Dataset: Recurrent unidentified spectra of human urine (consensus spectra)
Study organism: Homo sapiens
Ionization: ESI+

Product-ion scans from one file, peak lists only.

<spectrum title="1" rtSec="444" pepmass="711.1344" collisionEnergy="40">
<productMz>192.0331 210.0438 218.0124 236.0230 254.0335 278.0335 306.0274</productMz>
<int>99 122 136 999 599 190 70</int>
</spectrum>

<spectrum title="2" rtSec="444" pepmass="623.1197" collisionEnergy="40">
<productMz>91.0542 98.9258 105.0336 118.0653 130.0654 150.9841 162.0549 178.2274 208.0056 210.0439 224.0287 226.0158 268.0421 286.0528 325.0635 342.0311 343.0744 368.9497 380.9910 400.0703 418.0806 436.0532</productMz>
<int>33 36 279 999 36 35 35 131 734 32 37 81 236 34 859 36 281 34 34 36 171 75</int>
</spectrum>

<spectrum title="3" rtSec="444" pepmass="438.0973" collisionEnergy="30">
<productMz>84.0447 108.0447 136.0396 166.0324 192.0335 208.0430 210.0441 218.0128 236.0234 254.0339 277.0646 309.0914 327.1020 332.0705 345.1128 353.0814 358.0602 397.0712 415.0819</productMz>
<int>52 45 66 75 175 760 272 133 999 677 37 62 438 52 37 83 30 300 61</int>
</spectrum>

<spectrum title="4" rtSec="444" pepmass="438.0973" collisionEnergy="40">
<productMz>84.0446 105.0338 108.0446 136.0395 140.0167 166.0324 192.0335 208.0430 210.0440 218.0127 228.0546 236.0233 254.0339 327.1020</productMz>
<int>39 33 47 45 47 193 717 383 999 104 85 794 447 86</int>
</spectrum>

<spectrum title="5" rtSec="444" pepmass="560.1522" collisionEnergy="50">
<productMz>105.0336 118.0653 118.9092 142.0759 178.2268 192.0331 194.0661 210.0438 212.0767 223.2582 236.0228 241.0244 242.0284 254.0330 259.0358 293.1108 308.0680 311.1242 329.1348 355.1273 417.0234 508.9403</productMz>
<int>225 999 36 37 56 56 86 111 38 35 64 106 44 61 42 34 35 473 111 38 49 36</int>
</spectrum>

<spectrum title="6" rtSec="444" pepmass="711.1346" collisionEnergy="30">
<productMz>218.0128 236.0230 247.0029 250.0376 254.0337 269.2266 278.0338 296.0439 306.0284 314.0331 324.0389 332.0426 334.0235 338.0343 352.0343 356.0447 394.0449 394.1396 394.9553 397.0732 412.9658 690.9930</productMz>
<int>193 999 43 42 563 43 906 117 246 87 68 41 396 41 85 213 172 42 110 48 86 41</int>
</spectrum>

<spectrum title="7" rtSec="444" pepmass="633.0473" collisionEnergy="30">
<productMz>428.0109 446.0206 452.9915 453.9924 471.0018 472.0001 490.0107 633.0495</productMz>
<int>92 58 35 104 50 999 295 45</int>
</spectrum>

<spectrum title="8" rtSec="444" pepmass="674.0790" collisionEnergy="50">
<productMz>192.0333 208.0283 210.0438 218.0127 224.0228 226.0387 236.0231 238.9926 252.0003 254.0158 254.0333 257.0028 270.0108 272.0265 272.9977 288.0213 290.0370 333.9728 351.9837 356.0494 374.0607 389.0847</productMz>
<int>511 212 661 85 73 88 597 138 125 709 327 306 661 866 83 999 75 408 90 106 83 80</int>
</spectrum>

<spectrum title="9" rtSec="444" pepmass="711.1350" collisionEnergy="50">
<productMz>192.0333 210.0439 218.0127 228.0542 236.0231 254.0338 368.9757</productMz>
<int>400 623 92 58 999 570 59</int>
</spectrum>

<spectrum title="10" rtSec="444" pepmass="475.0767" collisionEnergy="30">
<productMz>105.0339 181.0273 182.0113 191.9957 210.0063 212.0601 219.9907 221.0224 223.0016 238.0013 252.0285 252.0913 253.9963 270.0429 278.0710 296.0813 314.0331 314.0919 325.0482 327.0645 328.0623 371.0544</productMz>
<int>191 69 90 64 148 56 119 379 85 59 125 116 125 999 68 407 98 139 160 558 175 166</int>
</spectrum>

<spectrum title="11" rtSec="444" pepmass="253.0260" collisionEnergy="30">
<productMz>92.9622 104.9623 105.0338 106.0654 118.0654 121.9888 152.9986 153.9827 154.9906 155.9983 164.9986 169.0890 171.0092 171.9932 180.9931 183.0090 192.9936 208.9886 211.0041 225.0239 228.0308 229.0147</productMz>
<int>74 139 58 38 63 38 270 656 96 283 410 37 261 290 52 115 55 38 999 85 166 202</int>
</spectrum>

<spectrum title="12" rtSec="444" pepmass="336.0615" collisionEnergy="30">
<productMz>84.9582 102.9689 111.0539 120.9795 168.0757 215.0217 228.0283 256.0236 285.0503 295.0344 303.0609 304.0641 313.0453 331.0559</productMz>
<int>999 205 155 80 380 33 35 36 426 104 845 38 417 190</int>
</spectrum>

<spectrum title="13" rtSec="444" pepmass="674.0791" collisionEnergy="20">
<productMz>333.9731 351.9837 415.0640 495.0210 513.0324</productMz>
<int>206 72 734 999 35</int>
</spectrum>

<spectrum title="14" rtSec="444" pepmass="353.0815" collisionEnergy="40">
<productMz>56.9650 174.0230 192.0336 210.0442 228.0547 236.0235 254.0341</productMz>
<int>56 33 748 999 83 120 67</int>
</spectrum>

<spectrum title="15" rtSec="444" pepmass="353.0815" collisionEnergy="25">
<productMz>118.0654 192.0336 210.0442 218.0128 228.0547 236.0234 254.0341 309.0916 327.1022 345.1128 353.0814</productMz>
<int>31 525 713 133 64 999 570 71 495 39 102</int>
</spectrum>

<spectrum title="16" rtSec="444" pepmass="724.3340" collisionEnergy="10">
<productMz>174.0875 202.0476 202.0825 259.1040 272.1606 360.1519 371.1201 388.1466 389.1499 442.2301 724.3333</productMz>
<int>76 42 319 44 31 36 30 999 114 73 875</int>
</spectrum>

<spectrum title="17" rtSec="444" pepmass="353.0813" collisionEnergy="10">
<productMz>218.0125 236.0232 254.0338 270.0426 309.0913 312.0317 325.0482 327.1019 345.1124 353.0812</productMz>
<int>15 70 44 5 12 8 6 97 8 999</int>
</spectrum>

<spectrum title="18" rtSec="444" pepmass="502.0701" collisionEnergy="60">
<productMz>85.0285 105.0336 162.0121 188.0153 190.0070 232.0288 233.0366 234.0208 234.0443 246.0444 260.0237 261.0315 262.0392 264.0008 265.0087 276.0009 279.0243 279.9957 280.0319 295.0192 308.0270 326.0375</productMz>
<int>48 59 67 79 78 370 999 71 62 605 292 381 35 167 135 42 79 193 35 92 127 41</int>
</spectrum>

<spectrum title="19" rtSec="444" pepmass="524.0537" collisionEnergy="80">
<productMz>56.9649 148.9912 160.9910 167.0016 179.0016 184.0043 185.0123 191.0380 192.0332 197.0122 203.0228 203.0380 205.0172 210.0440 219.0329 221.0486 223.0278 229.0172 237.0435 239.0592 247.0279 265.0385</productMz>
<int>327 97 91 601 528 65 999 60 55 646 85 172 189 54 147 189 224 76 102 174 249 238</int>
</spectrum>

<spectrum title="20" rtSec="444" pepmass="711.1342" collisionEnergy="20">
<productMz>236.0232 254.0338 278.0338 296.0443 314.0339 334.0237 352.0344 356.0444 374.0550 376.0342 394.0447 397.0719 412.0552</productMz>
<int>72 46 260 55 32 303 83 274 66 50 999 51 132</int>
</spectrum>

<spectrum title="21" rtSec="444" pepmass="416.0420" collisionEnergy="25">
<productMz>118.0655 211.0042 229.0147 271.0408 328.0623 346.0729</productMz>
<int>86 306 67 206 999 142</int>
</spectrum>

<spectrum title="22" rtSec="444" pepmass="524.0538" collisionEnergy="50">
<productMz>167.0016 179.0016 185.0122 197.0123 203.0227 210.0438 221.0485 236.0230 239.0590 247.0277 254.0336 265.0384 283.0489 344.9952 363.0057</productMz>
<int>70 34 177 52 31 57 33 45 68 224 41 999 790 122 77</int>
</spectrum>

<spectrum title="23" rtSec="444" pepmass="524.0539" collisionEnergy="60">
<productMz>56.9649 105.0336 148.9912 167.0017 179.0016 185.0122 192.0332 197.0123 203.0227 203.0380 210.0439 221.0486 223.0278 229.0172 237.0435 239.0591 247.0278 265.0384 283.0489</productMz>
<int>34 44 34 302 184 598 82 213 59 57 105 122 51 48 36 185 436 999 372</int>
</spectrum>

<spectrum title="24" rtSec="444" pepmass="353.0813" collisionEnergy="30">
<productMz>118.0653 192.0334 210.0440 218.0127 228.0546 236.0233 254.0339 327.1019</productMz>
<int>36 684 999 74 93 571 343 147</int>
</spectrum>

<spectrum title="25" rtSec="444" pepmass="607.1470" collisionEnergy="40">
<productMz>105.0338 192.0335 210.0441 218.0127 228.0545 236.0233 254.0339 327.1019 397.0715</productMz>
<int>66 476 739 122 71 999 628 217 35</int>
</spectrum>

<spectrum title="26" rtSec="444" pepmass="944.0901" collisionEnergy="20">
<productMz>315.9624 333.9731 351.9838 352.0162 374.0377 392.0481 412.0378 453.9943 472.0050 473.9846 491.9948 510.0053 630.0263</productMz>
<int>148 999 281 33 158 54 182 482 91 117 456 55 79</int>
</spectrum>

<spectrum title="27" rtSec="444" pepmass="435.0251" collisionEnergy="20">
<productMz>105.0333 229.9873 247.9980 273.9772 347.0453 362.9976 391.0350 392.0380 435.0247</productMz>
<int>38 63 46 543 55 46 999 37 776</int>
</spectrum>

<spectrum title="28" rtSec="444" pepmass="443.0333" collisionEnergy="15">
<productMz>267.1205 281.9852 299.9958 383.0812 397.0707 399.0421 399.0718 402.0670 415.0814 443.0329</productMz>
<int>22 476 51 138 201 14 19 29 38 999</int>
</spectrum>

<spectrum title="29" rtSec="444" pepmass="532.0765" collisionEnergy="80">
<productMz>56.9649 162.0227 163.0068 165.0223 174.0229 180.0333 181.0173 183.0329 192.0333 198.0439 199.0278 210.0438 228.0544 254.0336</productMz>
<int>991 97 33 62 33 226 124 80 419 52 65 999 267 39</int>
</spectrum>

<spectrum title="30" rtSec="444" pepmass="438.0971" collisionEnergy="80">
<productMz>56.9649 108.0445 121.0108 133.0524 140.0166 149.0057 162.0228 163.0068 165.0225 166.0323 180.0333 181.0173 192.0333 210.0439</productMz>
<int>999 31 50 42 55 112 135 57 60 120 120 94 189 168</int>
</spectrum>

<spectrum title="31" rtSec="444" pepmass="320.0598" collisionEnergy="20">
<productMz>105.0337 118.0653 157.0296 186.0197 205.0069 206.9978 221.0140 233.9849 234.0226 234.9931 235.0243 236.0232 237.0267 254.0334 255.0372 272.0565 276.0456 279.0483 320.0600</productMz>
<int>112 38 46 999 55 33 46 52 38 40 66 52 49 31 33 74 68 52 513</int>
</spectrum>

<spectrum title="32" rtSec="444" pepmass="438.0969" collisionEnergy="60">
<productMz>56.9650 105.0337 108.0446 140.0166 149.0058 162.0228 163.0068 165.0224 166.0323 174.0228 180.0334 181.0174 192.0334 208.0427 210.0439 228.0545 236.0231</productMz>
<int>394 41 48 71 61 108 47 72 328 68 89 76 919 44 999 74 57</int>
</spectrum>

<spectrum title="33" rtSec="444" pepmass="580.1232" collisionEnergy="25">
<productMz>222.0061 240.0164 258.0086 258.0268 331.0951 357.0744 401.0644 419.0770</productMz>
<int>35 214 54 135 139 84 999 144</int>
</spectrum>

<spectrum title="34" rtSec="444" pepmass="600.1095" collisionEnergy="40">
<productMz>86.0600 105.0336 118.0653 134.0600 162.0548 216.0134 234.0240 246.0239 258.0050 260.0032 306.0240 319.0556 345.0354 363.0456 364.0297 457.0507</productMz>
<int>34 320 220 39 57 242 218 92 34 407 93 999 77 113 81 74</int>
</spectrum>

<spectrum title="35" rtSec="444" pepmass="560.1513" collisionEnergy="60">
<productMz>91.0542 95.0492 105.0336 118.0652 194.0662 210.0436 212.0767 311.1235</productMz>
<int>31 41 224 999 158 38 53 54</int>
</spectrum>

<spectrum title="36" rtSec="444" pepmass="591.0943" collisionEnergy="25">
<productMz>206.9977 263.0113 282.0449 296.0607 310.0399 311.0238 311.1244 312.0555 313.0396 323.0478 324.0553 325.0632 328.0505 340.0505 367.0376 368.0448 381.0937 412.0352</productMz>
<int>63 32 46 153 999 70 45 67 51 88 250 98 983 656 73 83 32 254</int>
</spectrum>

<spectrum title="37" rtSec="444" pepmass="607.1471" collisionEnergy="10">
<productMz>397.0713 415.0818</productMz>
<int>999 250</int>
</spectrum>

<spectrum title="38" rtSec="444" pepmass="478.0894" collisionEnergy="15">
<productMz>416.0888 478.0898</productMz>
<int>999 55</int>
</spectrum>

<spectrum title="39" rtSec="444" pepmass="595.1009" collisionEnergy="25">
<productMz>211.0040 271.0408 328.0622 346.0730 372.0552 416.0437</productMz>
<int>33 36 999 45 45 57</int>
</spectrum>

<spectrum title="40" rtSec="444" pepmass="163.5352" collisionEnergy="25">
<productMz>66.0467 79.0181 94.0416 95.0449 101.0171 105.0338 106.0372 115.0202 120.0447 121.0481 126.0137 128.0280 142.0437 147.0226 156.0594</productMz>
<int>57 74 743 38 919 61 149 65 999 67 64 73 264 31 76</int>
</spectrum>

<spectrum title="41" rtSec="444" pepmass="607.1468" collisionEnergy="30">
<productMz>105.0338 192.0335 210.0441 218.0128 236.0233 254.0339 309.0914 327.1021 340.0498 345.1123 353.0815 358.0603 397.0711 415.0821</productMz>
<int>60 97 155 150 999 637 58 593 33 60 181 36 919 191</int>
</spectrum>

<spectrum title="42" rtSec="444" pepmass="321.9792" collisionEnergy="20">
<productMz>242.0226 321.9795</productMz>
<int>999 80</int>
</spectrum>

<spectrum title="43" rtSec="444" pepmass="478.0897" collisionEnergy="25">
<productMz>206.0249 233.0535 416.0890</productMz>
<int>34 37 999</int>
</spectrum>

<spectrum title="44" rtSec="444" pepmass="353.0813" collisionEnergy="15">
<productMz>192.0335 210.0440 218.0126 236.0232 254.0338 309.0913 327.1018 345.1123 353.0811</productMz>
<int>25 33 63 454 287 67 510 44 999</int>
</spectrum>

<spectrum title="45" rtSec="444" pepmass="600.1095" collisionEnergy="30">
<productMz>105.0336 118.0651 162.0550 216.0135 234.0238 260.0033 278.0140 306.0240 319.0555 345.0350 351.0816 359.0499 363.0455 364.0296 377.0615 403.0402 413.0615 421.0515 457.0495</productMz>
<int>127 115 83 103 40 999 96 32 352 318 48 59 520 264 140 128 31 307 100</int>
</spectrum>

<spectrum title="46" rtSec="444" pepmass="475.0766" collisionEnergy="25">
<productMz>105.0338 182.0110 191.9960 210.0059 221.0222 223.0015 238.0012 239.0329 252.0281 253.9962 270.0426 296.0817 305.9545 314.0326 314.0914 325.0477 327.0642 328.0620 371.0540 403.4676 415.0450 449.0350</productMz>
<int>180 63 50 98 322 58 90 54 168 85 812 120 56 75 130 144 999 218 976 50 99 46</int>
</spectrum>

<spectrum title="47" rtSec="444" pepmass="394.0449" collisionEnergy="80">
<productMz>56.9649 134.0966 149.0057 162.0228 163.0068 165.0225 166.0322 169.0174 180.0334 181.0174 192.0334 210.0439</productMz>
<int>999 44 40 143 61 59 35 34 126 90 187 146</int>
</spectrum>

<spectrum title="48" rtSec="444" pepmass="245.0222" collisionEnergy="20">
<productMz>146.0603 222.0063 245.0223</productMz>
<int>77 999 97</int>
</spectrum>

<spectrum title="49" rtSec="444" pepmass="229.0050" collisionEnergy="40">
<productMz>56.9649 70.0653 84.0809 115.9823 116.9664 140.9776 158.9881 168.9725 182.9992</productMz>
<int>40 59 39 106 65 52 999 47 32</int>
</spectrum>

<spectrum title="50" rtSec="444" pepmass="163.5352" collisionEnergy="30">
<productMz>58.9952 66.0466 74.0062 79.0181 94.0416 95.0448 101.0170 105.0338 106.0371 115.0202 120.0447 121.0480 126.0137 128.0280 142.0437 155.0277 156.0593</productMz>
<int>52 101 43 158 814 41 969 60 145 96 999 65 53 95 316 45 72</int>
</spectrum>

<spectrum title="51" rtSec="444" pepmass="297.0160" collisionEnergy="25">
<productMz>85.0286 105.0339 118.0655 146.9841 152.9987 153.9827 164.9990 171.0092 179.9958 210.0064 210.0201 211.0043 212.0017 228.0308 229.0147 235.9994 240.0164 240.0324 253.0261 254.0105 265.0278 295.0381</productMz>
<int>42 47 43 51 123 109 81 96 130 171 219 568 187 999 94 34 43 88 218 53 60 81</int>
</spectrum>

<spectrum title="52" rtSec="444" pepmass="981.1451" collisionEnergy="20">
<productMz>237.0074 265.0024 292.9972 311.0079 315.0178 330.9974 349.0084 353.0182 371.0289 391.0186 491.0504</productMz>
<int>48 42 267 111 38 96 42 999 395 289 31</int>
</spectrum>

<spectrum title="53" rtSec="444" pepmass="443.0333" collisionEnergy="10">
<productMz>267.1205 281.9854 299.9952 383.0814 397.0708 399.0717 402.0676 415.0813 443.0331</productMz>
<int>7 68 8 102 155 5 26 35 999</int>
</spectrum>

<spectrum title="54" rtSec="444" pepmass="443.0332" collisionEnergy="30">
<productMz>105.0337 236.0232 254.0337 256.0061 267.1208 281.9854 299.9959 327.1020 339.0922 383.0819</productMz>
<int>57 108 67 277 37 999 85 35 48 64</int>
</spectrum>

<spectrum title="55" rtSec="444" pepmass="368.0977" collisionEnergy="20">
<productMz>192.0651 193.0686 368.0974</productMz>
<int>999 68 75</int>
</spectrum>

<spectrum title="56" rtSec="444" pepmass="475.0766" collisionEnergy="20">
<productMz>105.0338 221.0222 252.0281 270.0427 296.0819 314.0920 325.0478 327.0643 328.0622 371.0541 393.9609 394.4607 402.9672 403.4661 403.9671 415.0443</productMz>
<int>52 95 132 146 69 50 78 637 121 999 33 43 50 53 35 71</int>
</spectrum>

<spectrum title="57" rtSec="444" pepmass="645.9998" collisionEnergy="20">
<productMz>390.0100 428.0105</productMz>
<int>999 149</int>
</spectrum>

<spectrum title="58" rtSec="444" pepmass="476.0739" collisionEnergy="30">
<productMz>105.0337 118.0653 211.0039 228.0306 253.0257 271.0407 328.0619 346.0724</productMz>
<int>74 51 165 57 79 139 999 95</int>
</spectrum>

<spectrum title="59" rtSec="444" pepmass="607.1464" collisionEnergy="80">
<productMz>56.9649 91.0542 95.0491 105.0336 118.0649 162.0226 163.0064 165.0224 174.0225 180.0333 181.0174 192.0333 210.0439</productMz>
<int>999 32 46 103 45 166 58 90 31 159 113 444 471</int>
</spectrum>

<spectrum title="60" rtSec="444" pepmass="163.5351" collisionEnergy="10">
<productMz>94.0416 95.0449 101.0171 105.0338 106.0371 120.0446 121.0480 123.0443 126.0136 135.0635 141.0343 142.0436 147.0225 156.0592</productMz>
<int>636 33 873 50 133 999 59 36 106 33 56 118 65 42</int>
</spectrum>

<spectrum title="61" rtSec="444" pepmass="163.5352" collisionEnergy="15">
<productMz>94.0416 95.0450 101.0170 105.0338 106.0371 120.0446 121.0480 126.0137 142.0436 147.0226 156.0593</productMz>
<int>623 33 875 47 115 999 63 80 158 50 60</int>
</spectrum>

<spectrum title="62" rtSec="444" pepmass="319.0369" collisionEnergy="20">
<productMz>105.0339 118.0654 204.0083 211.0043 229.0147 234.0203 236.0236 252.0307 254.0341 278.0454 296.0563</productMz>
<int>53 35 35 310 37 999 157 72 114 147 59</int>
</spectrum>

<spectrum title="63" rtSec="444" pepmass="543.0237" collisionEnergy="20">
<productMz>105.0335 180.0656 202.0474 284.0109 362.9683 363.9663 381.9771 399.9245 401.0673 445.0565</productMz>
<int>34 77 37 47 62 999 113 36 165 84</int>
</spectrum>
